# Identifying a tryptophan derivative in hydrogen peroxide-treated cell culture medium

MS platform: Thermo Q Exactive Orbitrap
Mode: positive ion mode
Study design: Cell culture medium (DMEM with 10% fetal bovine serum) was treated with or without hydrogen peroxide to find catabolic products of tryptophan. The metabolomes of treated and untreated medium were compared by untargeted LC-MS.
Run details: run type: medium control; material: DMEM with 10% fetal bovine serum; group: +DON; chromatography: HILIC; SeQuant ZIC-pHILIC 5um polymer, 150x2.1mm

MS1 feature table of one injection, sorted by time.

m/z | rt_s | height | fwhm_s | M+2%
189.1228 | 341 | 7.9e4 | 36 | -
139.0752 | 341 | 2.8e4 | 18 | -
219.1332 | 342 | 4.3e4 | 53 | -
295.2563 | 342 | 3.1e4 | 38 | -
215.1748 | 345 | 3.7e4 | 24 | -
211.9258 | 345 | 2.2e4 | 16 | -
100.0397 | 346 | 1.2e5 | 19 | -
117.0660 | 346 | 9.5e4 | 16 | -
294.2530 | 348 | 2.1e5 | 42 | -
282.1900 | 348 | 7.3e4 | 28 | -
260.1596 | 348 | 3.2e4 | 31 | -
242.2217 | 348 | 3.2e4 | 51 | -
268.2372 | 348 | 3.0e4 | 35 | -
134.0544 | 351 | 8.8e4 | 7 | -
138.0627 | 351 | 7.9e4 | 7 | -
305.2183 | 351 | 2.8e4 | 27 | -
135.0263 | 352 | 4.5e4 | 20 | -
372.0764 | 352 | 3.5e4 | 22 | -
102.0286 | 352 | 3.3e4 | 19 | -
268.1805 | 352 | 2.8e4 | 23 | -
251.0765 | 352 | 2.3e4 | 17 | -
179.0602 | 353 | 6.2e4 | 20 | -
305.0264 | 353 | 2.9e4 | 26 | -
91.0099 | 353 | 2.8e4 | 23 | -
137.0307 | 354 | 1.5e5 | 20 | -
212.1514 | 354 | 8.5e4 | 20 | -
269.1004 | 354 | 7.4e4 | 20 | -
479.1906 | 354 | 7.3e4 | 20 | -
212.0396 | 354 | 7.3e4 | 13 | -
137.0370 | 354 | 5.7e4 | 23 | -
100.0219 | 354 | 4.2e4 | 19 | -
306.1208 | 354 | 3.5e4 | 26 | -
305.2216 | 354 | 3.3e4 | 16 | -
181.9973 | 354 | 2.5e4 | 22 | -
226.2268 | 356 | 6.0e4 | 30 | -
220.1774 | 356 | 5.5e4 | 14 | -
191.0478 | 356 | 5.1e4 | 23 | -
203.9794 | 356 | 2.3e4 | 20 | -
199.9721 | 356 | 2.3e4 | 22 | -
139.0333 | 357 | 3.6e4 | 19 | -
177.9904 | 357 | 2.9e4 | 19 | -
253.2458 | 357 | 2.3e4 | 39 | -
138.0040 | 358 | 9.1e4 | 7 | -
175.0532 | 358 | 6.3e4 | 19 | -
206.1049 | 358 | 5.0e4 | 24 | -
213.0935 | 358 | 2.4e4 | 19 | -
202.1066 | 360 | 8.6e4 | 30 | -
241.9784 | 360 | 4.7e4 | 17 | -
138.0048 | 361 | 8.7e4 | 16 | -
194.9831 | 361 | 4.0e4 | 15 | -
384.9300 | 361 | 3.9e4 | 17 | -
97.0401 | 361 | 3.2e4 | 24 | -
205.1078 | 361 | 3.1e4 | 26 | -
309.1254 | 361 | 2.9e4 | 34 | -
252.2425 | 362 | 1.5e5 | 38 | -
375.0972 | 362 | 1.4e5 | 31 | -
239.9801 | 362 | 1.2e5 | 19 | -
192.9849 | 362 | 8.2e4 | 17 | -
199.0900 | 362 | 3.4e4 | 25 | -
261.1337 | 362 | 3.0e4 | 26 | -
91.0418 | 362 | 2.5e4 | 18 | -
136.0311 | 362 | 2.5e4 | 20 | -
246.1134 | 362 | 2.2e4 | 21 | -
264.0808 | 362 | 2.2e4 | 26 | -
261.2237 | 364 | 1.3e5 | 36 | -
258.0729 | 364 | 5.1e4 | 26 | -
155.0579 | 364 | 4.9e4 | 20 | -
184.0963 | 364 | 3.7e4 | 26 | -
220.0576 | 365 | 5.0e4 | 24 | -
397.0792 | 365 | 2.3e4 | 31 | -
212.1496 | 367 | 7.7e4 | 14 | -
132.0655 | 367 | 5.8e4 | 49 | -
220.1754 | 367 | 4.9e4 | 19 | -
276.1254 | 367 | 4.5e4 | 34 | -
280.1324 | 367 | 4.1e4 | 35 | -
178.0527 | 367 | 3.0e4 | 24 | -
135.0877 | 367 | 2.8e4 | 39 | -
138.0660 | 367 | 2.7e4 | 40 | -
376.1005 | 367 | 2.4e4 | 30 | -
176.0912 | 368 | 4.0e4 | 37 | -
120.1020 | 368 | 3.8e4 | 16 | -
324.0904 | 368 | 3.3e4 | 27 | -
144.0653 | 368 | 2.9e4 | 70 | -
225.0685 | 368 | 2.8e4 | 20 | -
198.0243 | 368 | 2.7e4 | 23 | -
262.2272 | 368 | 2.3e4 | 31 | -
165.0674 | 368 | 2.1e4 | 62 | -
160.0965 | 369 | 2.3e5 | 27 | -
215.1383 | 371 | 4.7e4 | 32 | -
310.1275 | 371 | 3.8e4 | 24 | -
134.1175 | 371 | 2.3e4 | 31 | -
158.1173 | 372 | 2.1e5 | 20 | -
154.0269 | 372 | 7.2e4 | 10 | -
212.0398 | 372 | 6.1e4 | 19 | -
291.2341 | 372 | 3.0e4 | 31 | -
171.0760 | 372 | 2.8e4 | 32 | -
176.0426 | 372 | 2.5e4 | 21 | -
128.0706 | 373 | 1.3e5 | 69 | -
154.0962 | 373 | 7.8e4 | 12 | -
137.0587 | 374 | 2.3e4 | 16 | -
